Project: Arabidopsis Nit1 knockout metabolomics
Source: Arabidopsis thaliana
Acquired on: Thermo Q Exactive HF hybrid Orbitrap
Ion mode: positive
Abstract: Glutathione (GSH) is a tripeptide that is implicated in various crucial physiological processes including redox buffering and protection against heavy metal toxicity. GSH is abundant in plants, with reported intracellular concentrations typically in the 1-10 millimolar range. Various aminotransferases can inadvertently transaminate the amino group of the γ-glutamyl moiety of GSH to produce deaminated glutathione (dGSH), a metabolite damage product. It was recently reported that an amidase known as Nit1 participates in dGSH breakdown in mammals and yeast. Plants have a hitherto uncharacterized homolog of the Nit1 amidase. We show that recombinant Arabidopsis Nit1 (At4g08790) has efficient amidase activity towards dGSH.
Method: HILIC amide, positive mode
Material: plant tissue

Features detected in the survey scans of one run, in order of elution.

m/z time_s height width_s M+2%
223.133 143 3.5e6 12 -
121.068 143 1.4e6 2 -
183.066 144 1.9e6 7 -
362.145 144 1.8e6 6 -
283.121 144 1.6e6 4 -
184.061 144 1.4e6 10 -
195.062 144 1.4e6 6 -
205.123 144 1.1e6 6 -
316.212 144 4.8e6 3 -
176.071 145 1.1e6 5 -
403.362 145 7.2e6 4 3
254.160 146 1.6e6 4 -
118.065 146 3.4e6 6 -
257.102 147 3.7e6 7 -
310.024 147 3.3e6 8 -
116.071 147 2.9e6 6 -
316.140 147 2.2e6 7 -
147.044 147 1.9e6 5 -
464.213 147 1.7e6 8 -
137.060 147 1.5e6 10 -
188.092 147 1.4e6 11 -
109.043 147 1.3e6 6 -
369.088 147 1.2e6 7 -
266.160 147 1.8e6 6 -
119.053 147 9.6e5 1 -
149.137 148 1.7e6 3 -
155.070 149 1.8e6 7 -
175.060 149 9.0e5 7 -
101.060 149 1.8e6 2 -
124.087 149 1.1e6 16 -
254.139 149 8.5e5 3 -
164.074 150 5.0e6 3 -
431.393 150 1.7e6 3 -
107.086 150 1.4e6 4 -
101.060 151 3.9e6 2 -
144.139 151 2.0e6 4 -
148.047 151 1.3e6 4 -
105.034 151 8.8e5 4 -
171.065 151 8.7e5 3 -
146.064 151 6.6e6 40 -
346.077 151 6.6e6 14 -
271.166 151 6.1e6 12 -
302.160 151 5.6e6 3 -
120.045 151 5.5e6 3 -
285.097 151 4.2e6 6 -
328.067 151 3.4e6 4 -
109.101 151 3.2e6 8 -
207.065 151 3.2e6 12 -
188.128 151 3.2e6 37 -
138.055 151 2.9e6 3 -
281.160 151 2.9e6 4 -
153.139 151 2.6e6 3 -
118.065 151 2.6e6 15 -
136.062 151 2.5e6 4 -
388.201 151 2.1e6 6 -
369.191 151 1.9e6 3 -
128.071 151 1.8e6 4 -
123.044 151 1.5e6 6 -
112.039 151 1.3e6 12 -
323.053 151 1.3e6 4 -
166.058 151 1.1e6 4 -
171.077 151 1.1e6 3 -
92.037 151 1.1e6 3 -
322.187 151 1.1e6 3 -
225.075 151 1.1e6 4 -
127.112 151 1.0e6 9 -
161.045 151 1.0e6 24 -
307.176 151 1.0e6 4 -
145.123 151 9.9e5 4 -
306.064 151 8.4e5 2 -
268.139 151 8.3e5 6 -
119.126 152 8.8e5 2 -
403.362 153 1.8e6 2 -
119.053 153 6.9e6 2 -
127.050 153 6.0e6 8 -
192.066 153 5.1e6 6 -
165.128 153 4.5e6 6 -
189.128 153 3.1e6 6 -
145.050 153 2.7e6 9 -
113.023 153 2.7e6 6 -
275.077 153 2.7e6 5 -
221.118 153 2.6e6 7 -
183.138 153 2.4e6 7 -
85.029 153 2.2e6 6 -
178.134 153 1.9e6 3 -
147.117 153 1.9e6 7 -
149.096 153 1.7e6 7 -
127.039 153 1.7e6 8 -
167.107 153 1.6e6 7 -
123.081 153 1.6e6 8 -
313.032 153 1.4e6 3 -
163.060 153 1.1e6 10 -
132.102 153 1.0e6 3 -
321.108 153 1.0e6 6 -
121.101 153 1.0e6 11 -
203.158 154 1.6e6 2 -
100.076 154 7.0e6 2 -
387.202 155 4.0e6 7 -
107.086 155 2.3e6 6 -
61.040 155 2.1e6 2 -
234.134 155 1.6e6 6 -
293.107 155 1.6e6 5 -
425.158 155 1.4e6 8 -
179.143 155 1.0e6 6 -
266.244 155 3.9e6 2 -
238.116 155 9.1e5 7 -
106.050 155 8.3e5 30 -
146.118 155 6.1e6 3 -
88.076 155 3.0e6 3 -
161.111 155 1.6e6 2 -
274.129 155 8.3e5 6 -
375.330 156 2.5e6 2 -
237.112 157 7.4e6 6 -
371.207 157 6.8e6 6 3
209.154 157 6.4e6 7 -
133.101 157 4.9e6 5 -
359.171 157 4.2e6 6 -
116.071 157 4.0e6 7 -
137.096 157 3.2e6 6 -
197.118 157 2.5e6 6 -
535.182 157 1.8e6 5 -
366.213 157 1.6e6 8 -
808.303 157 1.3e6 6 -
298.056 157 1.2e6 5 -
197.067 157 1.2e6 5 -
342.213 157 1.1e6 5 -
376.197 157 1.0e6 7 -
139.123 157 1.2e6 3 -
91.054 159 1.8e6 8 -
282.155 159 1.2e6 6 -
81.034 159 2.7e6 2 -
207.077 159 1.9e6 5 -
284.113 159 1.6e6 6 -
442.171 159 1.6e6 5 -
205.123 159 1.3e6 6 -
92.037 159 1.2e6 7 -
188.092 159 1.2e6 7 -
189.142 159 1.1e6 2 -
262.071 159 9.4e5 5 -
176.147 159 3.0e6 2 -
254.160 160 1.0e6 8 -
103.058 161 3.1e6 7 -
170.081 161 2.5e6 4 -
132.102 161 1.7e6 2 -
341.171 161 1.6e6 6 -
283.079 161 1.1e6 5 -
124.087 161 9.9e5 11 -
100.076 162 7.6e6 10 -
232.120 162 1.0e6 11 -
299.053 164 5.0e6 9 -
352.151 164 3.9e6 5 -
114.055 164 1.6e6 5 -
132.066 164 1.5e6 5 -
296.008 164 9.5e5 5 -
173.071 164 9.1e5 5 -
80.134 164 1.7e6 1 -
124.087 164 1.0e6 4 -
162.131 165 1.5e6 2 -
116.071 166 1.9e6 19 -
387.202 166 4.1e6 6 3
223.133 166 3.9e6 7 -
156.139 168 3.1e6 3 -
192.050 168 4.3e6 7 -
118.123 168 4.3e6 2 -
282.155 168 1.3e6 6 -
178.090 168 1.3e6 9 -
270.098 168 1.1e6 9 -
292.103 169 7.5e6 7 1
418.208 169 5.7e6 6 -
280.103 169 2.8e6 7 -
328.067 169 2.5e6 6 -
109.101 169 2.4e6 7 -
88.515 169 1.9e6 5 -
412.121 169 1.8e6 5 -
139.915 169 1.7e6 9 -
113.023 169 1.7e6 6 -
296.171 169 1.6e6 8 -
399.126 169 1.5e6 5 13
245.066 169 1.3e6 7 -
275.076 169 1.3e6 6 -
183.065 169 1.2e6 9 -
88.517 169 1.2e6 5 -
92.037 169 1.1e6 7 -
239.128 169 9.0e5 7 -
221.118 169 8.4e5 5 -
290.070 169 8.4e5 4 -
385.186 169 8.3e5 7 -
114.128 169 5.3e6 2 -
178.036 169 1.4e6 9 -
132.138 169 2.5e6 3 -
109.076 169 1.0e6 3 -
204.113 171 1.2e6 2 -
364.088 171 6.6e6 15 -
298.186 171 2.7e6 7 -
161.111 171 1.3e6 2 -
281.160 171 1.2e6 8 -
277.155 171 1.2e6 3 -
120.045 171 9.2e5 9 -
100.076 173 7.1e6 6 -
409.111 173 6.1e6 10 -
